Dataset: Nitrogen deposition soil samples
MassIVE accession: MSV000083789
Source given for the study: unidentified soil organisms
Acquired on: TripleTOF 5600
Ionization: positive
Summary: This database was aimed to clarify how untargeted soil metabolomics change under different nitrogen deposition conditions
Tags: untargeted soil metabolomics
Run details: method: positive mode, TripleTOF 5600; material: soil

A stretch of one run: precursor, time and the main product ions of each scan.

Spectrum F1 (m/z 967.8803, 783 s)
strong (>30%): 665.597 967.875
medium (5-30%): 384.326 401.353 667.616 683.604 949.861

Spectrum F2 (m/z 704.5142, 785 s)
strong (>30%): 386.333 668.608 669.616 687.633
medium (5-30%): 385.326 387.339 402.359 403.365 404.365 640.598

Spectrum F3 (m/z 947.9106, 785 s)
strong (>30%): 645.631 947.910
medium (5-30%): 381.386 663.633 704.612 704.641 929.887 929.913
weak (<5%): 647.642 647.667

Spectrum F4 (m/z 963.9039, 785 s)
strong (>30%): 645.631 963.904
medium (5-30%): 381.389 663.625 663.658 927.903 947.899
weak (<5%): 364.363 929.860 945.879

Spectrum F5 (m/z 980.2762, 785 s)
strong (>30%): 980.277
medium (5-30%): 221.082 281.053 341.019 355.069 415.033 429.089 503.108
weak (<5%): 207.030 295.102

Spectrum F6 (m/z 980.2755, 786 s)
strong (>30%): 980.276
medium (5-30%): 221.086 281.052 341.019 355.070 429.087 503.105
weak (<5%): 207.033 295.105 415.035

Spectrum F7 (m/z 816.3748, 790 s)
strong (>30%): 363.278 609.321 609.352
medium (5-30%): 116.103 116.112 163.079

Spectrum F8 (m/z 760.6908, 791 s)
strong (>30%): 384.327 665.599 701.622 723.597
medium (5-30%): 401.356 683.607 760.684
weak (<5%): 355.300 367.294 683.565

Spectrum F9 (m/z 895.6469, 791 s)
strong (>30%): 195.036 665.592 895.650
medium (5-30%): 116.965 401.350 401.370 701.611 701.640 725.621
weak (<5%): 384.327

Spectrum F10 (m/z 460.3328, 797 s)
strong (>30%): 213.103 297.196 381.292
medium (5-30%): 60.087 94.066 119.085 255.149 339.238 339.252 460.332

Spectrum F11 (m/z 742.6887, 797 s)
strong (>30%): 384.326 401.352 647.637 665.602 683.645 742.686
medium (5-30%): 382.390 403.376 683.588 697.648

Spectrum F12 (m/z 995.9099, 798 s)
strong (>30%): 695.646 995.918
medium (5-30%): 384.326 401.352 414.375 431.402 977.912
weak (<5%): 386.361 403.380 667.607

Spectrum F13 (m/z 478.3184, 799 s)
strong (>30%): 46.070 60.086 80.053 106.090 133.065 145.067 181.086 335.129
medium (5-30%): 149.023

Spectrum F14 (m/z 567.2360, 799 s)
strong (>30%): 567.241
medium (5-30%): 195.034
weak (<5%): 107.049 116.966 121.067 133.068 134.980 163.076 369.147 439.194

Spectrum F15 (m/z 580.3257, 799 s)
strong (>30%): 46.068
medium (5-30%): 60.084

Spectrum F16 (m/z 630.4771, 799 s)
strong (>30%): 630.477
medium (5-30%): 89.058 133.086 177.120
weak (<5%): 532.507

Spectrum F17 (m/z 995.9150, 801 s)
strong (>30%): 695.647 995.918
medium (5-30%): 384.322 414.375 431.406 977.888
weak (<5%): 401.357 665.593 977.925

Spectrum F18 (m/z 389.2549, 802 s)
strong (>30%): 116.967 195.036 389.253
medium (5-30%): 107.050 133.066 147.079 163.077 268.002 347.313 356.070

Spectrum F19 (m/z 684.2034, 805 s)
strong (>30%): 429.089 666.624 684.204
medium (5-30%): 282.278 341.020 355.074 384.326 385.328 402.354 648.618

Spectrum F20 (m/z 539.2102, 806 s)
strong (>30%): 539.213
medium (5-30%): 207.035 281.047 282.058 283.051 284.047 328.968 418.038 506.108 522.136

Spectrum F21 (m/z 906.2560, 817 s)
strong (>30%): 429.090 906.258
medium (5-30%): 147.065 221.089 281.050 341.018 355.069 724.597 724.628
weak (<5%): 207.033

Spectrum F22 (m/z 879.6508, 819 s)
strong (>30%): 195.037 879.659
medium (5-30%): 116.968 384.323 578.497 580.519 667.609 685.604 685.631
weak (<5%): 667.583

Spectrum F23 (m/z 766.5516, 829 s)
strong (>30%): 577.519
medium (5-30%): 102.129 665.650 667.653 708.608 749.516
weak (<5%): 647.634 648.640 649.635 666.605

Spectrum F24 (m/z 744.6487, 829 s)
strong (>30%): 386.342 667.611 685.621
medium (5-30%): 384.326 401.352 403.369
weak (<5%): 355.303 663.576 681.589 699.594

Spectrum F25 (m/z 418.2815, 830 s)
strong (>30%): 46.069 111.044 129.055 201.112 401.217
medium (5-30%): 83.050 101.060 183.102 311.153 329.161

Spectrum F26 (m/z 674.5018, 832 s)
strong (>30%): 358.310 639.577
medium (5-30%): 375.335 384.327 401.350 657.590 674.496
weak (<5%): 105.070 657.475 657.624

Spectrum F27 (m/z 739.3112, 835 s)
strong (>30%): 707.604 739.311
weak (<5%): 395.183 644.617 648.649 708.626

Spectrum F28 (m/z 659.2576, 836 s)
strong (>30%): 659.258
medium (5-30%): 358.309 359.314 529.200 545.206 602.232 641.590 642.602
weak (<5%): 376.342 591.243

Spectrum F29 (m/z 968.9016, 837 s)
strong (>30%): 667.613 668.618 951.881 968.887
medium (5-30%): 384.326 401.354 403.372 665.592 666.609 951.912

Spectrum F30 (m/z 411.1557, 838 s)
strong (>30%): 353.134 411.155
medium (5-30%): 248.202 290.255 394.313
weak (<5%): 80.048 80.950 217.014

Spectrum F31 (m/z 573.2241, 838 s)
strong (>30%): 573.221
medium (5-30%): 515.197
weak (<5%): 85.098 89.063

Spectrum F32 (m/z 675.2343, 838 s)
strong (>30%): 675.227
medium (5-30%): 358.302 359.313 640.584 640.605 658.566
weak (<5%): 335.122 384.330 385.342 401.352

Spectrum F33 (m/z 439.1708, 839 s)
strong (>30%): 80.051 439.177
medium (5-30%): 91.054 107.050 163.077 276.229 318.281 353.144 354.128 371.143

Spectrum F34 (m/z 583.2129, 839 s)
strong (>30%): 583.219
medium (5-30%): 242.921 353.140 515.209
weak (<5%): 116.971 257.134

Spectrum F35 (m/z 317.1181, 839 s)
strong (>30%): 317.122
medium (5-30%): 257.136
weak (<5%): 79.058 105.067 299.141

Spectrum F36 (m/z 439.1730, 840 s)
strong (>30%): 439.180
medium (5-30%): 80.050 133.063 276.237 318.280 360.328 371.150
weak (<5%): 91.053 107.049 163.075

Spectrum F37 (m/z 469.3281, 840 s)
strong (>30%): 469.328
medium (5-30%): 329.170
weak (<5%): 353.136

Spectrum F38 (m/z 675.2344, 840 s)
strong (>30%): 640.589 675.234
medium (5-30%): 358.311 359.314 376.349 385.323 401.354 639.588 640.563 658.594

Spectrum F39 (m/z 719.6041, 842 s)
strong (>30%): 666.600 702.620 719.606
medium (5-30%): 384.326 385.329 401.351 402.357 684.606
weak (<5%): 356.301 665.595

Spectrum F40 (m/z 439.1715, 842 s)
strong (>30%): 439.169
medium (5-30%): 80.049 276.234 318.267 354.141 360.326 371.098 371.152
weak (<5%): 94.064 133.061

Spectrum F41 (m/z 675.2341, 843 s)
strong (>30%): 640.568 675.240
medium (5-30%): 658.624
weak (<5%): 358.303 359.319 384.319 402.344 640.601

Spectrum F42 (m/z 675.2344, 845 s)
strong (>30%): 675.230
medium (5-30%): 358.320 359.316 385.339 640.604
weak (<5%): 105.072 401.356 402.357 658.575 658.596

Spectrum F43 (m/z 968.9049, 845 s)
strong (>30%): 667.612 951.878
medium (5-30%): 384.329 386.343 401.352 403.373 666.602 668.611 668.637
weak (<5%): 952.880

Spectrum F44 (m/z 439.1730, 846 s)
strong (>30%): 439.170
medium (5-30%): 80.051 133.066 181.084 276.232 318.281 354.141 360.326 371.140
weak (<5%): 91.056

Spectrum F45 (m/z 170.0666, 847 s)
strong (>30%): 68.984
medium (5-30%): 66.021 86.994 110.009
weak (<5%): 129.040

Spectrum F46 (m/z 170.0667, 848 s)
strong (>30%): 68.984
medium (5-30%): 66.020 84.961 86.994 110.009
weak (<5%): 87.970 129.041

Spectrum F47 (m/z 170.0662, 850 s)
strong (>30%): 68.984 86.994
medium (5-30%): 66.020 84.960 110.009 129.040 140.919
weak (<5%): 56.968 85.933 96.937

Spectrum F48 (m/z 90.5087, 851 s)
strong (>30%): 57.936
medium (5-30%): 56.966 81.939 83.937 84.944
weak (<5%): 41.029 43.021 55.935 65.040 83.996

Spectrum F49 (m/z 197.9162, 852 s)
strong (>30%): 156.891
medium (5-30%): 56.966 57.939 84.960 97.937 114.944 156.983 157.017
weak (<5%): 74.936 139.888

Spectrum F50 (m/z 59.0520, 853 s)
strong (>30%): 43.020
medium (5-30%): 41.041 42.017 44.029 59.049
weak (<5%): 42.012 42.040 53.005

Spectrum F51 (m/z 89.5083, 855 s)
strong (>30%): 55.937 81.938
medium (5-30%): 71.931 72.939
weak (<5%): 43.021 68.994 79.939 82.940 82.997

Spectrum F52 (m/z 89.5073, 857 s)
strong (>30%): 81.938
medium (5-30%): 55.938 71.931 72.938
weak (<5%): 43.022 61.033 68.996 80.941

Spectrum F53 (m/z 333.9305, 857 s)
strong (>30%): 84.958 156.891 202.911
medium (5-30%): 72.937 84.966 127.885 128.899 201.889 234.882

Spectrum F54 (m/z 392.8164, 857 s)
strong (>30%): 156.891 258.834 302.821
medium (5-30%): 157.895 212.825 232.814 274.815 309.155 311.165 347.823

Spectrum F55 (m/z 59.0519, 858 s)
strong (>30%): 43.021
medium (5-30%): 41.042 42.015 42.893 44.033 59.052
weak (<5%): 53.004

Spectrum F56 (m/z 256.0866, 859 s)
strong (>30%): 72.941 84.962 128.952 140.916 155.005 214.913
medium (5-30%): 55.935 96.963 102.949 130.980

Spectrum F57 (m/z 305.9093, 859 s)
strong (>30%): 84.960 128.871 143.860 172.862 201.890 246.863
medium (5-30%): 127.887 128.900 144.865 185.894

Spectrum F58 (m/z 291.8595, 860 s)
strong (>30%): 84.960 143.861 158.888 172.863
medium (5-30%): 114.949 127.863 130.984 170.867 201.862 202.873

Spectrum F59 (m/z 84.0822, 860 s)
strong (>30%): 41.042 42.038
medium (5-30%): 43.058 57.936
weak (<5%): 40.023

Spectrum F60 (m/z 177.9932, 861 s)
strong (>30%): 55.936 56.967 72.938 100.932 101.952 117.936
medium (5-30%): 56.945 71.931 89.942 100.968

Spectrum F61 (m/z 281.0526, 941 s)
strong (>30%): 149.024 150.025 151.032 248.991 265.021 281.055
medium (5-30%): 57.074 73.048 84.963 130.888
